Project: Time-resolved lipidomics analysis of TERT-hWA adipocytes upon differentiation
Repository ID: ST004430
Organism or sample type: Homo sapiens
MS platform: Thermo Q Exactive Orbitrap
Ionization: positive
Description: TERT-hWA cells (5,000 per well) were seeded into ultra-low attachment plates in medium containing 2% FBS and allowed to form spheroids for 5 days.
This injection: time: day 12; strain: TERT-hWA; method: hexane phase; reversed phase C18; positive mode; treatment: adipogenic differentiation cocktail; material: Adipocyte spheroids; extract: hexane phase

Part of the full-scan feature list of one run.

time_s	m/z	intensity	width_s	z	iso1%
1923	256.0795	5.6e4	13	-	-
1923	422.2901	5.2e4	74	-	-
1923	638.6570	5.2e4	72	-	-
1923	520.4374	5.0e4	42	-	-
1923	702.5372	4.7e4	64	-	-
1923	458.8442	4.7e4	29	-	-
1926	497.8315	6.2e4	58	-	-
1926	604.7907	6.1e4	154	-	-
1926	277.1783	5.4e4	438	-	-
1926	309.1314	4.4e4	24	-	-
1926	489.8769	3.9e4	32	-	-
1928	495.8347	7.8e4	633	-	-
1928	293.1363	5.1e4	24	-	-
1928	328.2485	4.9e4	16	-	-
1928	601.4722	4.1e4	24	-	-
1928	832.2419	4.1e4	50	-	-
1931	313.1622	9.3e4	667	-	-
1931	684.8043	7.5e4	164	-	-
1931	278.2694	5.5e4	48	-	-
1934	567.3219	1.5e5	239	-	-
1934	469.3298	1.4e5	321	-	-
1934	425.2154	1.1e5	257	-	-
1934	555.4664	7.9e4	215	-	-
1934	541.4513	5.7e4	37	-	-
1934	415.3168	5.1e4	34	-	-
1934	257.1750	4.1e4	13	-	-
1936	559.5183	1.5e5	215	1	39
1936	455.3139	8.1e4	300	-	-
1936	516.4268	5.5e4	21	-	-
1936	585.3764	5.3e4	109	-	-
1936	736.5441	4.3e4	21	-	-
1939	398.8881	1.7e5	478	-	-
1939	331.2234	8.4e4	643	-	-
1939	751.5630	5.5e4	74	-	-
1942	685.4366	1.8e5	257	-	-
1942	614.8195	1.3e5	164	-	-
1942	284.9936	1.2e5	265	-	-
1942	276.8788	9.1e4	638	-	-
1942	335.2561	5.9e4	210	-	-
1942	336.2022	5.4e4	13	-	-
1942	493.8946	5.3e4	77	-	-
1942	252.1810	4.8e4	19	-	-
1944	478.8446	2.2e5	242	-	-
1944	616.8164	9.8e4	141	-	-
1944	750.7944	8.4e4	148	-	-
1944	631.8097	5.4e4	178	-	-
1944	536.8608	5.0e4	45	-	-
1947	393.2982	2.6e5	234	-	-
1947	369.8882	1.8e5	649	-	-
1947	587.5494	1.3e5	212	-	-
1947	311.1470	8.9e4	606	-	-
1947	670.8381	7.4e4	151	-	-
1947	323.1470	6.0e4	252	-	-
1947	666.6883	4.8e4	34	-	-
1947	385.7758	4.7e4	13	-	-
1947	464.2930	4.7e4	85	-	-
1950	309.2041	2.7e5	608	-	-
1950	348.9905	1.7e5	308	-	-
1950	350.9875	1.6e5	562	-	-
1950	505.8638	1.6e5	223	-	-
1950	480.8414	1.4e5	252	-	-
1950	251.1630	1.0e5	649	-	-
1950	256.0795	5.8e4	27	-	-
1950	258.1705	5.1e4	29	-	-
1950	454.2936	5.1e4	48	-	-
1952	429.2408	2.6e5	220	1	32
1952	281.1735	1.4e5	667	-	-
1952	261.1102	1.3e5	651	-	-
1952	349.0604	1.2e5	263	-	-
1952	709.8260	7.8e4	127	-	-
1952	362.7594	7.7e4	130	-	-
1952	738.8258	5.7e4	111	-	-
1952	432.2815	5.2e4	56	-	-
1955	476.9046	3.8e5	82	1	18
1955	299.1106	3.4e5	622	-	-
1955	284.9105	3.3e5	268	-	-
1955	515.8926	3.2e5	21	-	-
1955	379.9170	3.1e5	193	-	-
1955	544.8921	2.9e5	32	1	23
1955	259.1520	2.8e5	109	-	-
1955	354.8948	2.8e5	199	-	-
1955	490.8701	2.5e5	93	-	-
1955	583.8799	2.4e5	66	-	-
1955	612.8795	2.2e5	16	-	-
1955	311.9294	2.2e5	207	-	-
1955	365.1058	2.2e5	13	-	-
1955	651.8677	1.9e5	21	-	-
1955	558.8578	1.9e5	64	-	-
1955	626.8453	1.9e5	13	-	-
1955	457.2779	1.7e5	13	-	-
1955	680.8672	1.6e5	16	-	-
1955	719.8549	1.5e5	16	-	-
1955	277.9106	1.4e5	29	-	-
1955	629.8632	1.4e5	13	-	-
1955	787.8412	1.3e5	13	-	-
1955	762.8208	1.2e5	21	-	-
1955	443.3349	1.1e5	50	-	-
1955	311.2564	9.3e4	305	-	-
1955	355.2816	9.1e4	48	-	-
1955	335.1749	8.8e4	249	-	-
1955	304.3002	8.4e4	119	-	-
1955	332.3315	8.2e4	53	-	-
1955	271.1896	6.6e4	223	-	-
1955	356.3889	5.8e4	19	-	-
1955	341.2670	4.9e4	13	-	-
1958	805.3472	3.8e5	8	-	-
1958	737.3595	3.5e5	8	-	-
1958	873.3348	3.4e5	8	-	-
1958	828.8103	3.2e5	13	-	-
1958	669.3723	2.9e5	8	-	-
1958	703.3662	2.8e5	11	-	-
1958	765.8381	2.8e5	11	-	-
1958	907.3287	2.7e5	11	2	151
1958	799.8312	2.6e5	8	-	-
1958	839.3407	2.6e5	11	-	-
1958	284.3315	2.5e5	16	-	-
1958	697.8504	2.4e5	11	-	-
1958	941.3221	2.4e5	11	-	-
1958	833.8253	2.4e5	8	-	-
1958	896.7976	2.4e5	13	-	-
1958	257.1362	2.3e5	19	-	-
1958	270.9780	2.2e5	16	-	-
1958	867.8184	2.2e5	11	-	-
1958	445.2889	2.1e5	8	-	-
1958	901.8125	2.0e5	8	-	-
1958	1009.3090	2.0e5	8	-	-
1958	315.1781	1.9e5	16	-	-
1958	964.7843	1.9e5	13	-	-
1958	694.8330	1.8e5	13	-	-
1958	975.3157	1.7e5	11	2	181
1958	663.8562	1.6e5	11	-	-
1958	1032.7714	1.5e5	11	-	-
1958	969.7993	1.5e5	8	-	-
1958	1071.7808	1.5e5	8	-	-
1958	1003.7923	1.5e5	8	-	-
1958	359.2408	1.5e5	24	-	-
1958	399.3086	1.5e5	32	-	-
1958	474.9407	1.4e5	11	-	-
1958	1037.7863	1.4e5	8	-	-
1958	542.9283	1.4e5	8	-	-
1958	935.8061	1.3e5	11	-	-
1958	345.8978	1.3e5	13	-	-
1958	635.3785	1.3e5	8	-	-
1958	261.1313	1.3e5	19	-	-
1958	711.3575	1.3e5	8	-	-
1958	813.3383	1.2e5	8	-	-
1958	748.8545	1.2e5	13	-	-
1958	745.3501	1.2e5	8	-	-
1958	413.8854	1.2e5	13	-	-
1958	549.8606	1.2e5	13	-	-
1958	481.8731	1.1e5	11	-	-
1958	301.1623	1.1e5	40	-	-
1958	830.8087	1.1e5	13	-	-
1958	328.1141	1.1e5	8	-	-
1958	855.8277	1.1e5	11	-	-
1958	331.2102	1.1e5	11	-	-
1958	368.4255	1.0e5	34	-	-
1958	816.8415	1.0e5	11	-	-
1958	313.2357	1.0e5	193	-	-
1958	759.8525	1.0e5	8	-	-
1958	271.1525	9.7e4	29	-	-
1958	429.3194	9.2e4	27	-	-
1958	827.8401	9.1e4	8	-	-
1958	884.8296	8.5e4	11	-	-
1958	488.9564	8.4e4	199	-	-
1958	269.0746	8.2e4	225	-	-
1958	317.1942	8.1e4	138	-	-
1958	334.2227	7.7e4	11	-	-
1958	678.9024	7.7e4	8	-	-
1958	556.9443	7.6e4	32	-	-
1958	385.2926	7.6e4	19	-	-
1958	624.9300	6.6e4	11	-	-
1958	929.8234	6.5e4	11	-	-
1958	287.1473	6.1e4	80	-	-
1958	437.3464	5.4e4	93	-	-
1958	317.9028	4.8e4	13	-	-
1960	650.8510	3.7e5	11	-	-
1960	436.8712	3.6e5	11	-	-
1960	504.8593	3.5e5	8	-	-
1960	324.2173	3.4e5	19	-	-
1960	786.8261	2.9e5	11	-	-
1960	718.8385	2.9e5	13	-	-
1960	812.8324	2.6e5	11	-	-
1960	351.0998	2.6e5	19	1	19
1960	846.8267	2.2e5	11	2	54
1960	778.8389	2.2e5	11	2	55
1960	572.8472	2.1e5	27	-	-
1960	948.8074	2.1e5	8	-	-
1960	640.8346	2.0e5	21	-	-
1960	854.8137	2.0e5	13	-	-
1960	914.8142	1.8e5	11	2	58
1960	880.8200	1.7e5	13	-	-
1960	708.8215	1.7e5	19	-	-
1960	922.8012	1.6e5	11	-	-
1960	776.8073	1.6e5	16	-	-
1960	317.1153	1.6e5	143	-	-
1960	982.8024	1.5e5	11	-	-
1960	264.9287	1.3e5	11	-	-
1960	841.8156	1.3e5	11	-	-
1960	255.9784	1.3e5	8	-	-
